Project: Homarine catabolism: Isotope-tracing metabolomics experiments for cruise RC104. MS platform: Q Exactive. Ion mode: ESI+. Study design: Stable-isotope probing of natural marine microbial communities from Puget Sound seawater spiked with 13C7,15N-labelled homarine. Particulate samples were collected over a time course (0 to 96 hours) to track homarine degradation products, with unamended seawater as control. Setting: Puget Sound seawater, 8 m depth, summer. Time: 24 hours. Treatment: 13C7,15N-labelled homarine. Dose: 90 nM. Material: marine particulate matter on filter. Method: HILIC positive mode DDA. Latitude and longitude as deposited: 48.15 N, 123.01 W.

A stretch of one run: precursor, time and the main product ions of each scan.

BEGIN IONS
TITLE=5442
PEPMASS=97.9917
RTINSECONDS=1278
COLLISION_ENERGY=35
56.9656 100
END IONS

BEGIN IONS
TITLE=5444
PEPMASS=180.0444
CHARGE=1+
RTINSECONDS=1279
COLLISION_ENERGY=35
56.9656 34
74.9760 2
97.9918 16
104.9248 2
116.0022 42
134.0126 100
139.0173 4
152.0232 22
156.9869 41
157.0284 13
174.9849 64
174.9977 11
END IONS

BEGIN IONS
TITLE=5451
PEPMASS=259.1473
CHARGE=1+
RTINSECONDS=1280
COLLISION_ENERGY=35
67.0938 20
69.9389 21
72.9241 25
91.1016 19
134.1559 20
141.0831 25
144.9278 30
159.0278 22
212.9535 22
214.9563 22
218.8431 100
230.9327 28
248.9447 29
250.9481 29
254.9115 27
255.2606 22
END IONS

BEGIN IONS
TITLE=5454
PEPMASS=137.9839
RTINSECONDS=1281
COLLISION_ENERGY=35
66.0279 39
95.0610 48
96.9577 100
110.0719 38
114.9685 79
END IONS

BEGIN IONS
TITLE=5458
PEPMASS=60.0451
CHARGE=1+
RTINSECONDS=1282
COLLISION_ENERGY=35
60.0452 100
60.0816 1
END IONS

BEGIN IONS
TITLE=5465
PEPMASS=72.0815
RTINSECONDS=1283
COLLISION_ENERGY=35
55.0551 23
56.0503 1
57.0581 8
72.0815 100
END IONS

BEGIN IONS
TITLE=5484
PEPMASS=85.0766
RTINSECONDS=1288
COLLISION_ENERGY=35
58.0659 22
61.9028 1
68.0250 2
68.0502 8
85.0766 100
END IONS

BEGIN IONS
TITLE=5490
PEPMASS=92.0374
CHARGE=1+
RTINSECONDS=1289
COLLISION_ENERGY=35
52.0190 100
53.1643 17
59.3047 16
59.4634 14
END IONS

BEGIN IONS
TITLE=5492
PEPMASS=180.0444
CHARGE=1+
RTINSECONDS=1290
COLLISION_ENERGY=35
56.9656 35
64.9176 2
97.9918 14
116.0022 39
134.0127 100
139.0180 4
152.0232 31
156.9869 44
157.0286 14
158.8299 2
174.9850 62
174.9977 13
175.0391 3
END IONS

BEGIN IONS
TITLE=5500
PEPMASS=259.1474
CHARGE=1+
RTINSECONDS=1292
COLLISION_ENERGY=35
91.0895 20
94.8682 24
144.9279 26
169.1085 22
170.9252 24
188.9357 25
203.0682 20
218.8401 100
230.9324 40
230.9442 31
235.9515 41
250.9479 34
253.9482 24
END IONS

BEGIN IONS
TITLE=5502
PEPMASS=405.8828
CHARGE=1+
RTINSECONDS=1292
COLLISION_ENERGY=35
51.9700 27
67.0013 27
68.9740 26
69.9556 28
150.1447 29
196.1244 34
200.1709 30
204.2477 33
268.9088 100
294.8873 55
338.8775 55
END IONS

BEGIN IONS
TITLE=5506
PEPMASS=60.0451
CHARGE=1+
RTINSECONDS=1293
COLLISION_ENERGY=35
60.0452 100
60.0815 1
END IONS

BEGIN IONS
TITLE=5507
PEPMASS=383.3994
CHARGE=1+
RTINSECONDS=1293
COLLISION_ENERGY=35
73.0853 9
100.8762 7
104.0669 6
136.9687 8
214.1392 100
214.1521 21
222.7432 8
END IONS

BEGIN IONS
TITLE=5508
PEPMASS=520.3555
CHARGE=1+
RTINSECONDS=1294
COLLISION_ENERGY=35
63.0640 48
67.0327 50
79.1036 48
124.0589 49
142.8305 54
251.0465 78
312.1487 61
363.1721 100
403.7520 56
520.3513 60
END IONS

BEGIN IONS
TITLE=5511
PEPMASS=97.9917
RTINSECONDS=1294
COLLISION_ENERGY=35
56.9656 100
END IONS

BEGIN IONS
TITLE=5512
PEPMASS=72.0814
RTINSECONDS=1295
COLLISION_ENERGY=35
53.0394 1
55.0551 24
56.0503 1
57.0581 8
72.0815 100
END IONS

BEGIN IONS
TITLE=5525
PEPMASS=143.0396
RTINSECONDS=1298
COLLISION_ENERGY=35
60.9584 3
72.8816 2
72.9840 2
78.9978 3
95.0497 5
97.0081 18
100.1125 3
100.9602 2
114.1155 10
120.0238 100
120.0825 2
125.1560 2
138.0342 15
143.0398 7
END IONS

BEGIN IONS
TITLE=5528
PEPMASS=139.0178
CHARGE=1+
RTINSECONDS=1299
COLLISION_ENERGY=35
56.9656 100
84.9396 9
97.9920 16
116.0022 25
134.0127 26
END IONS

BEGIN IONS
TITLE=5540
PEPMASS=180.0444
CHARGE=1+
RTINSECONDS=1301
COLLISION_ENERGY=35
56.9656 29
97.9917 16
114.1320 2
116.0021 41
134.0126 100
139.0179 4
152.0231 25
156.9869 46
157.0286 9
174.9849 76
174.9975 15
175.0385 3
END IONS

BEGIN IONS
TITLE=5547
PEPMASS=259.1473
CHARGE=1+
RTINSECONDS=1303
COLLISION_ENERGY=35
88.9661 19
93.9774 19
145.8146 21
179.7987 19
202.7733 19
206.2470 22
208.1852 21
217.1593 30
218.8465 100
230.9329 28
231.1740 26
END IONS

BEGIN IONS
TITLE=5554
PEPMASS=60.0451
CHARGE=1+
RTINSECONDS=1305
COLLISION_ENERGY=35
60.0452 100
60.0816 1
END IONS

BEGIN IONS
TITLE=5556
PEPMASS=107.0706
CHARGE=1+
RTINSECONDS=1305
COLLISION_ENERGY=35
72.9090 66
73.0738 58
91.0547 100
END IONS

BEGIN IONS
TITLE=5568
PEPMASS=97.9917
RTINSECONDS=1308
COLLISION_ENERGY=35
56.9656 100
END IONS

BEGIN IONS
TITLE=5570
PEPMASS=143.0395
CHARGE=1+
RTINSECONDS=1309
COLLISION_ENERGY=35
60.9585 2
72.0815 3
78.9975 2
95.0497 4
97.0082 17
100.1127 4
114.1155 10
120.0239 100
138.0342 9
143.0398 7
END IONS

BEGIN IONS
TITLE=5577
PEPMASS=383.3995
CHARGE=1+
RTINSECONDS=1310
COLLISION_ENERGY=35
72.8795 97
74.8726 91
74.9480 93
96.0788 72
110.0322 100
128.9537 75
171.9129 77
248.8615 82
272.0736 95
326.8362 73
349.7384 87
END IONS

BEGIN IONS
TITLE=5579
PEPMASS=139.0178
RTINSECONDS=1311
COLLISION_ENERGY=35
56.9656 100
62.0485 11
69.9715 13
97.9917 21
116.0021 31
129.0616 12
134.0126 30
END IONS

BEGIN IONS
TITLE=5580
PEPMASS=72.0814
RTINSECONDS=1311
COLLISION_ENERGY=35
53.0394 1
55.0550 24
56.0502 1
57.0581 8
72.0815 100
END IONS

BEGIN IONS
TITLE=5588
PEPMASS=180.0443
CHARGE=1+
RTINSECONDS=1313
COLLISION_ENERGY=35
56.9656 29
70.0662 2
97.9918 15
104.0734 3
116.0022 43
134.0126 100
152.0229 25
156.9870 45
157.0289 10
163.0875 2
174.9850 74
174.9978 12
END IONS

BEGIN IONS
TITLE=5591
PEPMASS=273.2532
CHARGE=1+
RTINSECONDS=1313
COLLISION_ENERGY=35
50.9865 9
62.0538 10
70.0637 10
72.8852 11
73.0307 12
123.8624 10
128.9536 25
215.9411 100
220.9562 13
224.2650 11
226.9335 35
228.1957 18
240.7696 11
244.9435 50
END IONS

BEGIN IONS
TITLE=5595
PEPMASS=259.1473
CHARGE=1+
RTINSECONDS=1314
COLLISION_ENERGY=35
70.0223 22
73.0600 18
73.1068 21
83.8838 23
156.0463 19
212.9888 25
214.9407 20
218.8518 100
224.0688 20
230.9327 24
250.9485 21
END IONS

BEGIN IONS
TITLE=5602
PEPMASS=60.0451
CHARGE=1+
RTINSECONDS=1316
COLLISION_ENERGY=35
60.0452 100
60.0816 1
END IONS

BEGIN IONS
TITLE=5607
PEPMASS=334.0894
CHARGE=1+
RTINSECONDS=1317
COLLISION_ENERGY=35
55.0052 3
56.9656 5
72.9521 3
83.0910 3
119.9946 4
128.9537 19
154.8777 3
203.1512 4
216.9843 5
220.1534 13
222.9117 6
243.0201 3
286.0425 8
288.0576 100
292.9035 12
304.0525 5
306.0682 84
308.8855 6
310.9146 43
311.0735 11
329.0844 8
END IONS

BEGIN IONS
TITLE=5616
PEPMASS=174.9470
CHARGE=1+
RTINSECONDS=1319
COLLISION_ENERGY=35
60.0564 6
62.9925 3
70.0658 9
70.0795 3
72.9421 3
83.8931 3
116.0708 6
128.8587 3
148.9433 4
151.9773 5
174.9472 100
END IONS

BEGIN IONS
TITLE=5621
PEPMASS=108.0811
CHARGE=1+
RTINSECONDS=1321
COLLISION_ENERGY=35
62.0184 2
67.9729 3
70.0399 3
70.0597 3
108.0812 100
END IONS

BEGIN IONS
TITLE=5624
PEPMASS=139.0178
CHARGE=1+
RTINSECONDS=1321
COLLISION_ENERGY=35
50.0060 9
56.9656 100
85.9073 11
97.9917 17
116.0022 29
130.0725 10
134.0124 26
END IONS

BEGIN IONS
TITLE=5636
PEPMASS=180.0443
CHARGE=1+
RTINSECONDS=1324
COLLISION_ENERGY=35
56.9656 23
78.9656 2
97.9918 17
116.0022 43
134.0126 100
139.0176 3
152.0231 29
156.9333 3
156.9869 42
157.0286 13
174.9850 62
174.9979 13
END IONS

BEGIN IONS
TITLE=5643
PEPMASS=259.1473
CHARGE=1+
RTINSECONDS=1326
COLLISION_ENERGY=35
52.9361 26
69.9462 39
72.8993 29
72.9069 25
93.0394 27
105.9562 24
138.8641 26
144.9278 31
155.1204 24
212.9537 31
218.8508 100
230.9324 46
236.0054 25
245.7249 24
248.9438 27
254.9572 40
END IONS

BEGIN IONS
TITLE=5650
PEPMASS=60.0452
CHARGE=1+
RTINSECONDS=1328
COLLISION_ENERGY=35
60.0452 100
60.0815 1
END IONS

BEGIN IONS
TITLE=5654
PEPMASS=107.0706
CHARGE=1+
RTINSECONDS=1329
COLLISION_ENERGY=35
50.9113 79
58.8964 74
74.0472 63
91.0548 100
105.0896 70
END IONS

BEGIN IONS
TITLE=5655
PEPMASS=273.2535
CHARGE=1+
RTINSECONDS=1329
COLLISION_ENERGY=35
67.0046 30
75.9519 27
87.0153 26
123.1551 26
128.9539 77
160.1789 30
164.8563 26
204.0953 31
220.8935 52
220.9058 53
226.9336 97
228.1962 48
244.9441 100
END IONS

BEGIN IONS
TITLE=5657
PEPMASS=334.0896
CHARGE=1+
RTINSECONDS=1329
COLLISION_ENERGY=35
51.0666 4
126.0831 4
128.9539 25
130.1013 4
138.0555 5
222.9118 7
224.9644 4
246.0106 7
268.0309 4
270.0468 6
286.0421 13
288.0576 100
292.9034 8
304.0530 7
306.0684 90
308.0569 4
308.8841 5
310.8575 4
310.9144 46
311.0737 10
324.0797 6
329.0835 7
END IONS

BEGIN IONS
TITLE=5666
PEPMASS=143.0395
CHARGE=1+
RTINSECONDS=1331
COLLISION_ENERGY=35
60.9584 2
95.0496 5
97.0081 16
100.1124 3
102.0136 3
114.1154 11
120.0238 100
138.0344 13
143.0398 4
END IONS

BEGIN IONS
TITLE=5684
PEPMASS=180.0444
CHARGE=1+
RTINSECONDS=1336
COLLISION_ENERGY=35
56.9656 31
66.8964 2
75.9232 2
97.9920 19
116.0023 41
134.0127 100
139.0180 4
152.0232 25
156.9870 41
157.0287 9
174.9850 61
174.9977 13
END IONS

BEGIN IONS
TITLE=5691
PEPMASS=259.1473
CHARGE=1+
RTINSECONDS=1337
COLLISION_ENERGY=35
62.0588 21
63.9918 19
70.0093 18
70.0612 19
73.0343 20
109.0695 22
144.9270 23
217.1589 25
218.8482 100
230.9635 43
235.9515 36
244.7314 20
248.9442 27
250.9482 21
254.9562 23
END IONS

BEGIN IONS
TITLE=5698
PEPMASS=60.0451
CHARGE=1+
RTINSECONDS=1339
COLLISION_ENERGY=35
60.0452 100
60.0816 1
END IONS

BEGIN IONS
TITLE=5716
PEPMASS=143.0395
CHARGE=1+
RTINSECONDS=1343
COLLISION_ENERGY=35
60.9585 3
72.8778 2
76.0479 2
78.9978 4
95.0497 5
97.0080 20
98.0311 2
100.1127 4
100.9509 2
102.0137 2
105.0451 3
114.1155 8
120.0238 100
138.0342 16
143.0399 7
END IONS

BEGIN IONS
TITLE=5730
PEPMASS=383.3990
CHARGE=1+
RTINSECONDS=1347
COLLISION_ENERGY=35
63.0897 71
128.9537 100
147.0609 68
157.9114 66
209.0049 62
290.9281 75
307.8630 76
326.0224 73
331.8807 67
END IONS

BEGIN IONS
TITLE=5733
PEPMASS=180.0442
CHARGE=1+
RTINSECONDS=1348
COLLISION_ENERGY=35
56.9656 24
83.0389 2
97.9918 17
116.0021 34
120.0808 3
127.1566 2
134.0125 100
139.0181 3
152.0230 27
156.9868 44
157.0287 13
174.9849 67
174.9973 10
END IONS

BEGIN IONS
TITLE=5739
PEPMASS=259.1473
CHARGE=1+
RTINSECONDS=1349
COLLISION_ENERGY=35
72.9334 29
144.9277 46
152.0313 34
212.9525 38
217.1587 46
218.8558 100
218.8688 53
230.9325 51
231.1734 31
235.9512 32
250.9480 34
253.9489 33
END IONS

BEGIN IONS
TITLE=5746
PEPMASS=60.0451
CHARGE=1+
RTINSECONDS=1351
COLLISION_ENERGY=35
60.0451 100
60.0815 1
END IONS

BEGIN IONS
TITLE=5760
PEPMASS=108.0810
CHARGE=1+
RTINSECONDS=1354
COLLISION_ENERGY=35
61.9693 3
67.0894 3
108.0812 100
END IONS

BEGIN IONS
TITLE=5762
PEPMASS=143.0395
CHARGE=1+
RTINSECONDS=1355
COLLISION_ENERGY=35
60.9585 3
72.0815 4
78.9977 3
95.0497 3
97.0081 22
100.1125 6
102.0134 2
114.1155 10
120.0238 100
138.0344 12
143.0394 3
END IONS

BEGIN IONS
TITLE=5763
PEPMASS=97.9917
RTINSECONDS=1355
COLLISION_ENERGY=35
56.9656 100
END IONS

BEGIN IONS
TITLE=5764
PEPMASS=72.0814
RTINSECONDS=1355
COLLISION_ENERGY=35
53.0393 1
55.0550 24
56.0503 1
57.0581 9
72.0815 100
END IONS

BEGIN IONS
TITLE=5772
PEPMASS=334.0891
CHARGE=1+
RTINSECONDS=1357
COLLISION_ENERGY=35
61.9522 4
72.8862 4
73.1039 4
113.1312 3
128.9536 23
190.9276 4
216.9843 4
226.9618 4
246.0111 6
270.0471 6
284.9233 5
286.0418 8
288.0576 100
292.9046 10
303.8061 3
304.0526 7
306.0681 81
308.8835 4
310.9153 44
311.0733 11
317.3772 4
329.0840 9
END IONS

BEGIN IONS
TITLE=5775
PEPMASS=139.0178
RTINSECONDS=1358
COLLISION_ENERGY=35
56.9656 100
67.0558 7
79.8909 8
97.9917 18
108.0712 8
116.0022 19
134.0127 23
END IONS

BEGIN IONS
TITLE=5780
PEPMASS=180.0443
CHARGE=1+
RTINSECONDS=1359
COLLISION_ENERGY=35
56.9656 29
79.9204 2
97.9918 15
116.0022 43
134.0126 100
138.0547 2
139.0180 3
152.0230 30
156.9869 55
157.0285 9
174.9850 71
174.9977 15
END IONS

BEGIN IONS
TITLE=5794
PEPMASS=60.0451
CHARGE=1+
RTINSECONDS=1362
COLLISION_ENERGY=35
60.0452 100
60.0815 1
END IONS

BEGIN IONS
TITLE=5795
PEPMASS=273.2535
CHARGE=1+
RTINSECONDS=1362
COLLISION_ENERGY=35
61.9368 21
69.9163 17
72.9231 18
111.1261 21
128.9537 49
159.1125 18
175.9013 23
211.0820 20
218.8013 72
218.8141 37
224.9441 24
226.9332 76
228.1962 25
244.9442 100
250.8809 27
END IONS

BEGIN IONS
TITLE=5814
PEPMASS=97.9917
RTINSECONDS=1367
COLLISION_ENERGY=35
56.9656 100
END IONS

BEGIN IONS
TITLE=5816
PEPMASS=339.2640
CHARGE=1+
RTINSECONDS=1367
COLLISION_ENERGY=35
128.9536 14
161.0963 34
190.1835 10
199.0510 11
203.1065 13
220.1331 25
230.9417 10
234.1856 34
268.9081 17
272.8632 22
276.1956 77
294.9117 100
304.9171 16
312.8568 30
312.9096 41
312.9286 12
315.9247 11
322.3202 11
334.8924 11
END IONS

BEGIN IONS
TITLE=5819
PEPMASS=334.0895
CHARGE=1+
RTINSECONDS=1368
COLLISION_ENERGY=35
66.0021 3
69.9407 3
70.0461 4
77.1055 4
128.9538 21
201.0285 4
222.9113 5
246.0111 4
284.9237 5
286.0425 12
288.0575 100
292.9036 8
304.0529 5
306.0681 72
310.9143 60
311.0741 10
326.8924 4
329.0851 6
END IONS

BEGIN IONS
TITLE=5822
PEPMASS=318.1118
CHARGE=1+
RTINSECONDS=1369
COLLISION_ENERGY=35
66.0714 12
80.0482 14
91.0259 12
104.9463 11
164.1721 13
218.7661 64
248.0435 41
254.0328 20
270.0638 19
272.0802 17
288.0742 24
290.0906 73
292.8636 23
292.9228 24
294.8956 14
294.9200 19
294.9367 62
295.0960 60
313.1065 100
END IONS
